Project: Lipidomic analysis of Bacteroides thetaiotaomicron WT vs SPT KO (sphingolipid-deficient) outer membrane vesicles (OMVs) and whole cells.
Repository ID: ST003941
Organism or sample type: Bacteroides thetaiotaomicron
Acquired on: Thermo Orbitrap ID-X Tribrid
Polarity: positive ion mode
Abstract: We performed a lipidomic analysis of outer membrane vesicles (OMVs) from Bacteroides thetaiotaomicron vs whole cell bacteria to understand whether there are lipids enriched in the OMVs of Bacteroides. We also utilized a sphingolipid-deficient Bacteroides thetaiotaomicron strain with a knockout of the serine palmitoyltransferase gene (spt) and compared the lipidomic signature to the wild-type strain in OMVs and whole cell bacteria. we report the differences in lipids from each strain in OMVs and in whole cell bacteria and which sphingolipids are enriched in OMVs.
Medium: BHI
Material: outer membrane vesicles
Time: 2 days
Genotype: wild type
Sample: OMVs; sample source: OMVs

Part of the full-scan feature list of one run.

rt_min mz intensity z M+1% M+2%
9.60 615.580 3.4e7 1 43 8
9.60 1186.188 8.3e6 1 89 37
9.60 1208.170 4.3e6 1 79 35
9.60 651.651 3.2e6 1 45 8
9.60 310.311 4.7e5 1 19 -
9.63 684.203 1.6e6 1 61 42
9.66 679.431 1.6e6 1 46 9
9.66 701.413 1.4e6 1 47 10
9.80 607.614 7.5e5 1 39 8
10.00 621.629 3.2e6 1 47 9
10.00 643.611 9.7e5 1 43 11
10.05 647.459 5.3e6 1 46 10
10.05 669.441 9.9e5 1 45 10
10.05 685.415 4.4e5 1 46 8
10.18 758.222 1.2e6 1 65 49
10.62 555.511 4.5e5 1 36 7
10.69 832.241 8.0e5 1 80 58
10.89 330.337 5.7e5 - - -
11.16 906.260 7.7e5 1 85 64
11.17 797.663 4.2e5 1 58 14
11.20 780.708 3.6e5 1 57 16
11.21 785.663 3.9e5 1 62 17
11.22 731.475 4.1e5 1 52 19
11.33 811.679 4.9e5 1 56 20
11.33 806.724 3.8e5 1 53 23
11.36 794.724 6.3e5 1 56 19
11.37 799.679 6.9e5 1 61 18
11.38 782.724 3.5e5 1 52 20
11.38 787.679 4.1e5 1 53 -
11.47 825.694 8.3e5 1 57 17
11.48 820.739 6.2e5 1 56 19
11.50 813.695 7.8e5 1 57 17
11.50 808.739 6.5e5 1 57 14
11.53 801.695 5.8e5 1 52 18
11.54 796.739 5.6e5 1 49 19
11.57 851.710 3.5e5 1 52 19
11.61 980.278 7.2e5 1 92 86
11.61 839.710 5.6e5 1 60 20
11.61 834.755 4.5e5 1 64 22
11.64 822.755 7.5e5 1 61 17
11.65 827.710 9.4e5 1 56 -
11.68 810.755 5.0e5 1 61 22
11.68 815.710 5.6e5 1 60 18
11.75 853.726 6.1e5 1 55 18
11.75 848.771 5.6e5 1 49 16
11.78 841.726 5.7e5 1 54 18
11.78 836.771 4.5e5 1 63 18
11.78 879.742 3.7e5 1 71 24
11.83 829.726 7.0e5 1 53 17
11.83 824.771 5.4e5 1 56 19
11.86 905.757 4.3e5 1 62 24
11.89 214.918 6.6e5 - - -
11.92 855.742 6.1e5 1 52 25
11.93 850.786 4.7e5 1 63 18
12.01 881.757 5.7e5 1 68 19
12.01 876.802 4.7e5 1 58 22
12.07 1054.297 6.6e5 1 105 94
12.09 907.773 7.8e5 1 68 22
12.10 902.817 6.4e5 1 59 18
12.19 228.933 1.3e6 - - -
12.62 1128.316 4.9e5 1 111 109
12.62 214.918 8.7e5 - - -
13.26 228.933 2.0e6 - - -
13.33 310.936 7.8e5 - - -
13.34 454.851 3.6e5 - - -
13.35 214.918 1.5e6 - - -
13.37 400.879 3.9e5 - - -
13.38 378.924 4.4e5 - - -
13.44 441.298 5.7e6 - - -
13.44 317.324 3.7e5 - - -
13.48 289.293 8.7e5 - - -
13.48 455.313 4.6e5 - - -
13.49 624.824 3.8e5 - - -
13.50 610.808 4.9e5 - - -
13.51 372.907 8.3e5 - - -
13.53 508.882 4.0e5 - - -
13.53 296.921 1.4e6 - - -
13.54 442.301 1.6e6 - - -
13.54 282.905 1.1e6 - - -
13.54 432.896 4.1e5 - - -
13.55 242.949 1.1e6 - - -
13.55 480.850 7.8e5 - - -
13.56 288.290 4.6e6 - - -
13.57 494.866 7.7e5 - - -
13.58 358.891 1.5e6 - - -
13.58 412.863 9.5e5 1 10 -
13.58 542.821 6.2e5 1 12 -
13.58 556.837 6.1e5 - - -
13.58 418.880 5.1e5 1 9 -
13.59 316.321 1.8e6 - - -
13.59 260.959 4.9e5 - - -
13.60 228.933 2.3e6 - - -
13.60 426.879 1.4e6 - - -
13.60 440.894 8.2e5 - - -
13.60 246.944 6.9e5 - - -
13.60 570.852 3.9e5 1 14 -
13.61 488.849 8.9e5 - - -
13.61 474.833 7.9e5 - - -
13.62 214.918 1.8e6 - - -
13.62 288.922 1.0e6 - - -
13.62 364.908 9.2e5 - - -
13.62 502.865 5.2e5 - - -
13.63 344.876 1.1e6 - - -
13.66 548.838 3.8e5 - - -
13.68 350.893 8.7e5 1 7 -
13.72 386.864 3.6e5 - - -
14.24 344.876 6.9e5 1 7 -
14.24 246.944 4.3e5 - - -
14.25 228.933 1.6e6 - - -
14.25 358.891 1.0e6 1 8 4
14.25 214.918 9.4e5 - - -
14.25 242.949 9.1e5 - - -
14.25 474.834 6.9e5 1 8 -
14.26 488.849 7.9e5 1 10 6
14.26 260.959 3.9e5 - - -
14.27 372.907 7.1e5 - - -
14.28 502.865 4.6e5 1 12 -
14.28 462.850 4.5e5 - - -
14.36 332.892 4.4e5 - - -
